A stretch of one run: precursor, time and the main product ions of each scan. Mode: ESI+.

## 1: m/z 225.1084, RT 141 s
225.110,100;135.081,10;209.153,9;124.090,9;138.055,9
129.060,8;189.054,8;189.123,8;150.092,7;189.074,7
100.043,7;181.126,7;137.088,7;179.095,7;172.060,6
87.045,6;146.059,6;212.050,6

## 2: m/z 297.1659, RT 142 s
297.169,100;203.071,16;133.050,14;295.149,13;239.054,12
250.129,10;231.054,9;281.158,9;149.059,8;225.069,8
163.107,8;191.108,8;250.077,7;261.114,7;115.035,7
202.112,7;239.098,7;219.016,7

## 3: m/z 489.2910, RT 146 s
489.293,100;133.085,93;89.060,42;239.146,22;295.178,20
221.138,19;207.133,16;145.084,15;285.027,14;445.266,14
189.113,13;455.271,12;246.082,11;446.260,11;177.113,10
101.059,10;251.147,10;265.134,10

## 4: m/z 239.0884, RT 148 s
239.087,100;141.091,9;125.089,7;191.068,7;167.072,6
168.071,6;215.071,6;141.077,6;145.102,6;151.071,6
163.030,6;108.081,5;151.004,5;174.128,5;137.107,5
134.102,5;139.066,5;161.093,5

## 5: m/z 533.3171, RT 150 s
533.320,100;133.085,70;89.060,56;189.112,31;177.107,23
145.083,22;287.018,20;239.151,19;283.177,13;101.063,12
233.147,12;87.043,12;195.121,10;327.196,10;309.196,9
339.198,9;221.139,8;359.164,8

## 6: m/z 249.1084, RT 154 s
159.081,100;187.071,85;231.100,83;129.074,74;201.055,60
161.059,55;170.063,50;131.086,49;204.079,43;157.067,38
145.063,37;189.086,36;231.139,35;136.039,34;149.099,31
179.068,31;189.018,31;216.147,31

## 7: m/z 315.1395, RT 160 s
315.143,100;237.094,17;221.120,13;313.122,13;189.054,12
133.065,11;211.078,10;97.067,10;89.060,10;181.060,9
279.135,9;86.085,8;177.089,8;240.114,8;95.085,8
175.073,8;270.211,8;313.081,8

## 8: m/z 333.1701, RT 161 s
333.170,100;331.164,17;285.114,11;287.132,11;151.069,9
288.130,8;137.059,6;167.068,6;227.105,6;313.140,6
256.116,5;165.070,5;123.080,5;163.070,5;255.106,5
263.072,4;253.118,4;301.118,4

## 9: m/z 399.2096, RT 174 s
399.210,100;396.702,17;397.203,7;89.059,6;211.094,5
388.218,5;396.200,3;133.085,3;374.687,2;361.184,2
349.185,2;388.720,2;393.202,1;397.705,1;203.109,1
381.079,1;188.104,1;87.043,1

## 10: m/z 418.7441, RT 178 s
133.085,100;89.059,81;410.229,79;205.086,29;410.732,28
393.211,25;167.068,20;399.241,19;101.058,18;190.064,17
173.061,17;217.091,17;396.700,16;411.242,15;235.098,14
145.063,14;349.185,13;177.114,13

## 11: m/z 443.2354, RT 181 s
443.236,100;440.730,21;440.229,11;89.060,8;432.244,6
133.085,6;441.228,5;432.748,4;405.212,3;393.211,3
437.238,3;177.113,2;349.185,2;441.729,2;166.090,2
305.156,2;269.148,2;87.044,2

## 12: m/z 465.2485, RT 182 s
465.248,100;462.241,25;462.742,22;454.258,9;89.060,8
463.243,8;133.085,5;454.758,4;405.209,3;437.239,3
393.210,3;449.235,3;305.156,3;177.113,3;440.226,2
349.184,2;440.728,2;463.742,2

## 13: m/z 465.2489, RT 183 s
465.249,100;462.241,24;462.742,21;454.258,10;89.060,8
133.085,6;463.242,6;454.760,4;393.210,3;437.234,3
349.183,2;177.112,2;449.234,2;361.185,2;455.260,2
305.160,2;463.742,2;405.208,2

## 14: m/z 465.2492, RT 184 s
465.249,100;462.239,27;462.742,20;454.257,12;89.059,9
133.085,8;463.243,5;454.761,3;177.113,3;349.180,3
393.207,2;437.235,2;405.208,2;449.230,2;251.082,2
269.145,2;225.123,2;455.259,2

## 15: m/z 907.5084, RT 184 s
907.509,100;903.553,2;133.085,1;904.560,1;89.058,1
905.559,1

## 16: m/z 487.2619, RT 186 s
487.262,100;484.253,28;484.754,22;476.272,13;89.060,9
485.256,8;133.085,6;476.773,4;393.209,3;481.263,2
177.112,2;437.234,2;349.184,2;477.271,2;485.758,2
462.239,2;449.234,2;291.159,2

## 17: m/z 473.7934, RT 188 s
133.086,100;89.060,78;177.112,46;437.232,25;393.208,24
239.150,18;166.090,15;465.782,15;221.135,13;405.206,12
305.156,12;449.247,11;145.085,11;258.157,10;327.201,10
470.744,9;101.059,9;214.130,9

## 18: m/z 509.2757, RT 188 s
509.275,100;506.266,30;506.768,22;498.284,12;507.270,9
89.059,8;498.787,7;133.085,7;177.113,4;437.236,3
481.264,3;393.210,2;493.260,2;449.236,2;349.181,2
484.253,2;499.290,2;405.205,2

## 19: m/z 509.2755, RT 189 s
509.275,100;506.266,28;506.768,17;498.283,11;498.786,7
89.059,7;133.085,6;507.270,5;177.111,3;481.263,2
493.261,2;437.233,2;393.210,2;449.233,2;349.184,2
305.156,2;507.775,2;405.208,2

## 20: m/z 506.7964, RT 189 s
498.283,100;89.060,78;498.786,73;133.085,66;177.111,34
487.294,32;393.210,23;437.237,21;481.260,15;499.285,14
305.157,14;349.183,13;495.808,13;269.148,13;487.794,13
496.306,13;493.262,12;291.164,11

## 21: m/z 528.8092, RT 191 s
520.298,100;133.085,64;520.798,61;89.060,56;509.306,21
177.112,19;437.237,18;481.263,15;493.262,14;517.820,14
521.302,13;269.150,12;393.212,11;518.325,10;101.059,10
509.811,9;305.158,8;349.182,8

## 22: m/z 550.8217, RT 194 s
542.310,100;542.811,72;133.085,64;89.060,55;177.113,33
539.832,21;543.309,20;540.332,18;493.263,15;437.232,14
525.284,14;481.261,13;291.162,13;393.208,12;528.278,12
531.320,12;531.822,10;537.286,8

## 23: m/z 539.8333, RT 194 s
133.085,100;89.060,93;177.111,44;531.319,22;531.829,20
537.285,19;221.140,16;525.284,15;481.259,15;393.211,13
189.110,12;493.267,11;247.137,11;538.273,10;539.838,9
437.240,9;166.087,9;101.061,8

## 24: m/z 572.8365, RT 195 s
564.323,100;564.825,81;133.085,74;89.060,53;177.112,32
565.336,19;393.208,18;553.830,17;561.845,16;437.236,15
525.289,15;481.262,13;493.264,13;405.207,11;537.290,11
233.067,11;553.326,10;239.151,10

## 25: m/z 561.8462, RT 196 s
133.085,100;89.059,72;177.111,40;561.844,19;525.290,19
481.263,18;393.206,14;553.336,12;493.259,10;87.045,10
291.162,10;437.236,10;101.058,9;283.174,8;221.140,8
553.834,8;349.182,8;537.285,7

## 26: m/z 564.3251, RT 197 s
89.059,100;133.085,91;564.323,46;177.111,42;481.261,26
437.236,20;349.184,18;525.284,16;553.828,16;562.347,13
537.291,13;145.085,12;87.046,12;553.335,12;327.197,11
221.139,11;393.212,11;247.135,9

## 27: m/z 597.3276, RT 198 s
597.328,100;594.318,25;586.337,14;594.823,14;586.838,9
595.341,8;133.085,6;89.059,4;177.112,3;587.339,3
537.288,3;437.236,2;525.280,2;481.257,2;569.316,2
349.187,2;581.314,2;493.264,1

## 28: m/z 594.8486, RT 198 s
586.334,100;586.840,74;133.085,66;89.059,53;177.112,30
481.265,26;587.344,24;583.857,21;569.317,21;581.318,19
575.350,16;584.355,15;525.288,15;437.235,14;592.370,13
537.289,13;207.055,12;593.302,12

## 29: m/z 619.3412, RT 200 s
619.342,100;616.333,19;540.006,16;616.841,12;608.349,11
133.085,7;477.990,6;617.352,6;608.846,6;558.017,5
393.971,4;475.994,4;331.952,4;245.934,4;89.060,4
413.977,4;177.113,4;455.993,3

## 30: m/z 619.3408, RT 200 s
619.340,100;540.005,24;616.333,22;616.842,18;608.351,14
477.987,12;617.359,9;331.955,9;558.018,9;245.937,9
608.849,8;393.972,7;289.943,7;475.994,7;247.933,7
351.956,6;413.978,6;287.949,6

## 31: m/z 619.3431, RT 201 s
619.342,100;540.005,80;133.085,40;477.988,36;558.014,33
245.937,30;616.331,24;89.060,24;393.972,24;475.996,22
331.954,21;177.111,19;608.348,19;616.843,19;413.977,15
267.939,15;617.364,15;269.937,15

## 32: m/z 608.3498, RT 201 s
89.060,100;133.087,71;608.347,59;569.317,30;606.358,29
449.241,27;349.188,21;525.289,20;177.109,19;591.305,18
605.870,18;586.841,17;365.198,16;597.851,15;197.113,15
351.218,15;537.284,15;137.058,14

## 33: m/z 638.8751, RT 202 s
630.357,100;637.346,68;637.312,61;525.295,60;631.368,55
630.861,52;133.089,48;89.061,42;628.380,37;636.334,35
177.118,34;269.144,29;619.884,28;313.179,26;636.401,24
636.897,23;349.184,22;131.073,21

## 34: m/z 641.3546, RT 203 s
641.356,100;151.038,23;638.871,17;638.347,15;133.085,14
639.362,14;89.060,13;630.361,10;177.110,9;630.864,9
313.089,4;201.111,3;631.371,3;569.309,3;608.349,3
87.039,3;639.287,3;181.050,3

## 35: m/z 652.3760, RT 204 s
89.059,100;177.113,73;133.084,60;650.402,55;649.893,39
652.376,33;569.319,30;641.388,27;649.321,20;437.237,20
613.346,18;650.320,18;581.321,17;630.357,16;525.288,16
184.071,15;641.893,14;247.132,13

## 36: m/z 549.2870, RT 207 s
549.290,100;547.281,5;167.073,4;339.126,4;89.060,4
133.086,3;137.059,3;179.069,3;331.177,3;181.051,2
451.242,2;153.052,2;545.969,2;338.194,2;95.045,2
149.096,2;217.109,2;335.186,2

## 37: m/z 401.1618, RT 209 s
399.199,100;383.141,17;217.082,16;89.060,11;167.070,9
315.084,9;399.310,8;159.081,7;384.152,7;368.126,6
299.089,6;245.136,6;330.107,6;331.124,6;219.102,5
205.084,5;218.092,5;253.105,4

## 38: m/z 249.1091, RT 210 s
249.111,100;247.071,24;100.049,9;203.093,9;232.130,8
185.054,8;194.092,7;173.055,7;235.028,7;229.063,7
178.077,6;195.143,6;94.066,6;207.100,6;192.087,6
233.065,6;230.096,6;97.043,5

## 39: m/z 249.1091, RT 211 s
249.112,100;214.092,8;223.132,7;161.060,6;153.069,6
182.085,6;247.247,6;129.070,6;137.062,6;225.007,5
107.084,5;130.998,5;137.127,5;145.106,5;230.022,5
247.069,5;164.984,4;213.045,4

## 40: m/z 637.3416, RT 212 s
637.340,100;635.324,6;634.413,4;288.143,3;591.339,3
255.146,3;352.215,2;409.187,2;499.266,2;473.152,2
635.838,2;634.303,2;313.091,2;287.122,2;469.242,2
390.202,2;89.061,2;345.114,2

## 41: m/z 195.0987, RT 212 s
195.101,100;133.084,11;163.029,9;152.081,9;84.957,8
162.065,8;183.075,8;166.084,7;177.950,7;121.101,7
135.070,7;98.059,6;109.929,6;115.041,6;164.045,6
176.051,6;144.033,6;177.098,5

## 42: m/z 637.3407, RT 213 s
637.342,100;635.378,7;133.087,6;634.317,4;635.307,4
575.669,3;591.334,3;465.220,3;175.117,2;125.093,2
634.426,2;215.120,2;239.113,2;463.241,2;184.072,2
349.174,2;353.142,2;357.166,2

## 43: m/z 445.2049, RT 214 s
445.204,100;443.226,75;275.110,6;133.085,6;177.105,5
411.270,5;89.058,5;199.124,4;427.185,4;207.055,4
123.043,4;277.108,3;302.109,3;221.150,3;261.147,3
124.085,2;142.092,2;383.173,2

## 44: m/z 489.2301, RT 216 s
489.231,100;89.057,7;487.244,6;319.141,6;102.068,3
133.083,2;486.264,2;486.585,2;431.251,2;375.225,2
487.144,2;133.107,2;321.155,2;320.177,2;155.106,2
486.780,2;315.832,2;107.086,2

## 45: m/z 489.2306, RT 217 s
489.231,100;487.250,41;431.221,3;271.132,3;319.144,3
253.156,3;89.059,3;196.087,3;381.163,2;471.225,2
268.161,2;429.137,2;429.203,2;487.346,2;210.116,2
275.109,2;325.689,2;119.087,2

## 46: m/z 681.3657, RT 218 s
681.365,100;679.321,1;678.279,1;493.257,1;679.396,1
351.217,1;678.396,1;221.141,1;476.215,1;677.412,1
215.124,1;153.045,1;600.300,1;611.316,1;353.200,1
124.126,1;483.453,1;179.069,1

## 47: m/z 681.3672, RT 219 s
681.367,100;351.213,4;679.369,4;678.359,2;493.266,2
335.181,2;678.413,1;349.162,1;216.129,1;399.690,1
292.076,1;678.876,1;134.090,1;161.060,1;667.385,1
476.687,1;523.150,1;549.213,1

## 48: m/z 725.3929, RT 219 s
725.394,100;722.441,2;723.373,1;399.237,1;393.216,1
89.058,1;259.153,1;335.184,1;723.443,1;721.436,1
543.279,1;721.491,1;705.400,1;381.173,1;537.293,1
511.255,1;637.161,1;373.174,1

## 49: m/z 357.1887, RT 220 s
357.186,100;339.186,10;327.116,8;133.098,6;181.083,6
125.096,6;299.152,6;183.070,5;244.061,5;185.059,5
213.045,5;207.058,5;285.104,5;321.206,5;355.223,5
137.025,4;99.042,4;131.079,4

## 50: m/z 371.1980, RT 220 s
371.202,100;145.019,6;133.099,4;207.056,4;165.089,4
286.128,4;215.123,3;351.139,3;220.098,3;274.076,3
95.088,3;199.092,3;301.153,3;349.119,3;189.079,3
307.116,3;139.051,3;331.147,3

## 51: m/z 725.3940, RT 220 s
725.392,100;215.129,1;216.130,1;723.365,1;537.291,1
723.319,1;169.079,1;323.143,1;721.431,1;722.445,1
705.434,1;251.071,1;253.081,1;322.156,1;555.743,1
722.310,1;325.116,1;723.408,1

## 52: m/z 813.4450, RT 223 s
813.445,100;215.125,2;809.498,1;811.424,1;625.335,1
810.468,1;809.459,1;810.400,1;89.060,1;163.111,1
413.216,1;427.193,1;810.516,1;391.197,1;216.137,1
304.183,1;363.217,1;227.163,1

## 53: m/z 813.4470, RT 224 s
813.446,100;809.498,3;810.491,3;625.342,1;811.429,1
811.493,1;215.126,1;792.472,1;303.182,1;809.421,1

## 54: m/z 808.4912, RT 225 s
808.491,100;215.128,97;791.455,25;133.083,18;303.179,17
216.129,16;792.471,15;177.109,15;197.115,12;259.159,9
625.330,9;89.058,8;806.349,8;806.449,8;189.117,8
347.197,7;805.415,7;805.371,7

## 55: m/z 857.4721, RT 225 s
857.471,100;853.520,3;854.532,3;669.369,1;854.480,1
855.516,1;216.130,1;215.128,1;836.500,1;853.434,1
217.129,1;465.281,1

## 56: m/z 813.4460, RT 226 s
813.446,100;809.499,2;811.482,2;625.335,2;215.130,1
811.444,1;809.437,1;810.461,1;259.157,1;810.399,1
133.086,1;562.292,1;320.123,1;184.076,1;393.244,1
811.375,1;792.450,1;89.059,1

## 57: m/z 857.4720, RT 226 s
857.472,100;853.521,4;215.127,2;854.522,2;216.134,1
855.455,1;669.359,1;836.490,1

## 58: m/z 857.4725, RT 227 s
857.472,100;854.531,3;853.523,3;215.126,2;855.468,1
836.489,1;216.133,1;837.489,1;854.473,1;669.370,1
417.152,1;89.059,1

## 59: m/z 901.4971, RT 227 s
901.498,100;897.547,3;215.127,3;897.481,2;713.402,1
303.175,1;90.063,1;714.407,1;898.548,1;880.530,1
899.440,1;133.086,1;465.231,1;536.330,1;899.483,1
368.101,1;216.128,1;475.253,1

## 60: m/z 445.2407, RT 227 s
445.242,100;443.217,5;89.060,5;215.127,4;443.056,3
245.137,3;443.265,3;146.094,3;189.115,2;179.109,2
279.148,2;218.076,2;221.105,2;280.112,2;429.240,2
245.032,2;313.163,2;360.697,2

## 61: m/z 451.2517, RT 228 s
442.246,100;449.246,61;215.127,59;442.750,29;125.096,24
199.129,23;376.210,18;189.110,17;216.132,14;171.103,14
89.062,14;221.137,12;393.215,12;398.222,11;444.240,10
202.048,10;207.107,10;83.088,9

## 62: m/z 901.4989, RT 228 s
901.498,100;897.541,4;898.550,3;215.128,1;899.534,1
713.389,1;714.397,1;899.478,1;216.131,1;880.518,1

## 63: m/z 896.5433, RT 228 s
896.541,100;215.128,77;133.084,32;177.111,18;879.509,13
893.434,13;894.445,10;880.518,10;259.160,10;89.061,10
134.090,9;713.382,9;303.179,7;347.204,7;435.260,6
197.114,6;269.032,6;87.046,5

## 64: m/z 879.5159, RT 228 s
215.128,100;879.515,88;133.085,39;89.061,32;177.112,26
861.509,23;259.155,22;347.206,21;303.183,17;479.287,16
216.133,12;198.121,11;189.111,10;876.483,10;862.500,9
875.456,9;83.049,8;389.220,8

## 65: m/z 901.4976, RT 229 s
901.497,100;897.539,3;898.549,3;215.130,2;713.382,1
899.565,1;899.530,1;177.112,1;880.508,1

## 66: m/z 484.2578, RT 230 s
484.256,100;481.248,24;464.261,23;481.748,16;215.127,14
464.763,11;482.251,9;133.086,6;396.200,6;89.060,5
189.110,4;216.132,3;398.214,2;449.278,2;229.142,2
177.114,2;303.181,2;465.265,2

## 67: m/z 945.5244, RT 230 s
945.524,100;215.125,3;941.569,3;133.085,2;943.520,1
757.421,1;942.578,1;941.487,1;943.585,1;259.153,1
216.132,1;89.058,1;304.182,1;435.232,1;758.426,1
942.485,1;924.550,1

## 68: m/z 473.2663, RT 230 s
215.126,100;464.260,92;133.084,29;464.766,29;89.058,27
465.266,18;471.230,15;471.252,15;189.111,15;197.118,14
177.114,13;125.098,13;398.217,11;121.072,10;216.131,10
420.230,10;143.110,9;171.109,9

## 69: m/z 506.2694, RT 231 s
506.270,100;503.264,29;486.274,19;215.127,15;503.764,14
504.282,10;486.778,9;89.060,6;269.138,6;442.244,5
487.273,5;133.084,4;216.130,4;495.783,3;495.281,3
207.056,3;418.221,3;171.098,2

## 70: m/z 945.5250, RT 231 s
945.525,100;941.571,6;215.128,4;942.563,2;943.531,2
89.060,2;303.178,1;133.085,1;941.488,1;392.247,1
757.406,1;556.204,1;325.102,1;522.316,1;577.872,1
347.202,1;441.228,1;435.251,1

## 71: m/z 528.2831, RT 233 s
528.281,100;525.274,30;508.287,20;525.777,18;215.126,17
508.790,12;526.273,11;171.102,7;89.059,7;125.095,5
526.781,5;229.145,4;133.085,4;216.131,4;177.112,3
509.286,3;263.077,3;440.225,3

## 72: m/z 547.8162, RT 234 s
215.127,100;530.300,65;530.800,46;539.301,14;133.088,12
531.307,12;233.069,11;442.246,11;528.329,11;97.102,11
259.157,11;89.061,11;125.095,10;277.093,9;216.127,9
457.173,8;486.279,8;197.118,8

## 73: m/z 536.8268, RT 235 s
215.126,100;535.276,74;530.302,63;535.322,48;534.280,43
133.085,34;530.799,31;89.061,22;189.109,18;121.074,18
125.096,17;323.175,16;177.114,16;216.130,16;259.151,15
464.256,12;534.781,11;519.310,10

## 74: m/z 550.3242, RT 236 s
215.128,100;547.304,40;89.060,35;133.085,26;548.306,21
177.113,17;547.790,16;541.320,13;121.077,11;259.152,10
216.129,10;303.181,9;199.133,8;530.304,8;541.830,7
125.095,7;265.165,6;221.139,6
